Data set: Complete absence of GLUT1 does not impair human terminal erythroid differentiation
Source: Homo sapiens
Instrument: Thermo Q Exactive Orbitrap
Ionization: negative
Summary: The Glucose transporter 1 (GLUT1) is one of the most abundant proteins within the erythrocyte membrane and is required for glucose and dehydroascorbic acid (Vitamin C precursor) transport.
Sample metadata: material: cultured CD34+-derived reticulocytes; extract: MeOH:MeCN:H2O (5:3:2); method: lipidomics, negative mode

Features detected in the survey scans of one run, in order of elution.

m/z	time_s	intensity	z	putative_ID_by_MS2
716.5236	205	2.0e6	1
223.0277	205	2.0e6	1
871.5814	205	1.5e6	1
1211.7528	205	1.3e6	1
239.0592	205	1.1e6	-
894.6224	205	8.8e5	1
287.9946	205	7.1e5	-
950.6107	205	6.3e5	-
815.6295	205	5.7e5	-
698.5130	205	5.4e5	1
474.3874	205	4.2e5	-
926.6096	205	2.8e5	-
224.0270	205	2.8e5	-
771.5738	205	1.8e5	-
766.5391	206	3.2e7	1
533.4060	206	3.0e6	1
828.6108	206	2.8e6	1
832.6078	206	2.8e6	1
742.5381	206	2.6e6	1
792.5532	206	1.8e6	1
736.5287	206	1.2e6	1
840.6127	206	9.6e5	1
847.5810	206	8.9e5	1
848.5417	206	5.2e5	-
829.5362	206	5.0e5	-
381.3735	206	4.0e5	-
547.4219	206	4.0e5	-
882.6209	206	2.4e5	1
920.6368	206	1.9e5	-
791.5980	206	1.8e5	-
804.6126	208	8.0e6	1
807.5873	208	9.0e5	1
622.5416	208	7.2e5	-
878.6284	208	6.5e5	1
625.5163	208	5.4e5	1
780.5620	208	4.7e5	-
867.6623	208	4.4e5	-
952.6245	208	2.2e5	-
730.5766	208	2.2e5	-
762.5445	208	2.1e5	-
782.5667	208	1.8e5	-
854.6279	209	1.6e7	1
830.6279	209	4.4e6	1
857.6029	209	1.6e6	1
774.5444	209	1.2e6	1
880.6438	209	1.1e6	1
896.6383	209	8.6e5	1
700.5288	209	5.8e5	1
936.6317	209	4.7e5	1
750.5445	210	1.9e7	1
847.6265	210	3.9e6	1
776.5600	210	2.1e6	1
794.5722	210	9.4e5	1
726.5445	210	8.5e5	1
849.5980	210	8.1e5	-
813.5412	210	5.1e5	1
832.5483	210	4.6e5	1
395.3892	210	2.7e5	-
617.4823	210	2.3e5	-
824.5787	210	2.3e5	-
835.5240	210	1.9e5	1
874.6546	210	1.1e6	1
764.5596	210	2.8e5	1
818.6293	210	2.6e5	1
757.5982	210	1.9e5	-
856.6411	211	3.3e6	1	C46H88NO7P [M+CH3COO]-
869.6765	211	1.4e6	1
843.6615	211	8.0e5	1
873.6458	211	2.6e5	-
859.6172	212	6.3e5	1
754.5723	212	7.6e5	1
882.6598	212	7.0e5	1
778.5760	213	1.9e6	1
832.6440	213	9.4e5	1
780.5920	213	9.8e5	1
796.5864	213	2.1e5	1
728.5606	213	2.0e5	1
871.6925	214	4.9e5	1
782.6051	216	1.9e5	1
701.5952	228	5.3e5	1
715.6110	233	1.9e5	1
163.8394	258	4.1e5	-
411.1584	258	4.1e5	-
165.8365	260	4.3e5	-
162.8416	260	2.8e5	-
164.8387	260	2.7e5	-
435.2028	275	1.3e6	-
477.2498	277	3.5e5	-
525.2499	279	3.0e5	1
436.2062	280	3.2e5	-
225.9264	282	3.8e5	-
209.9487	282	3.0e6	1
170.8324	282	3.8e5	-
198.9072	282	1.9e5	-
189.8608	283	3.2e5	-
240.9695	283	2.3e5	-
191.8576	283	2.3e5	-
182.9294	283	2.0e5	1
243.8993	283	1.8e6	-
245.8948	283	7.0e5	-
216.8801	283	4.1e5	-
218.8762	283	2.3e5	-
217.0028	284	1.8e6	1
170.8325	284	5.5e5	1
168.8354	284	3.3e5	-
234.9757	284	1.6e6	-
201.0251	284	9.5e5	1
236.9713	284	5.9e5	1
141.0159	286	2.5e6	1
305.0235	286	2.1e5	-
223.0200	286	2.1e5	-
158.9746	286	1.7e6	-
198.8967	286	3.9e5	-
276.8747	286	2.4e5	-
200.8923	286	2.1e5	-
159.9747	286	2.0e5	-
378.2418	288	2.6e5	1
810.5302	289	1.9e5	1
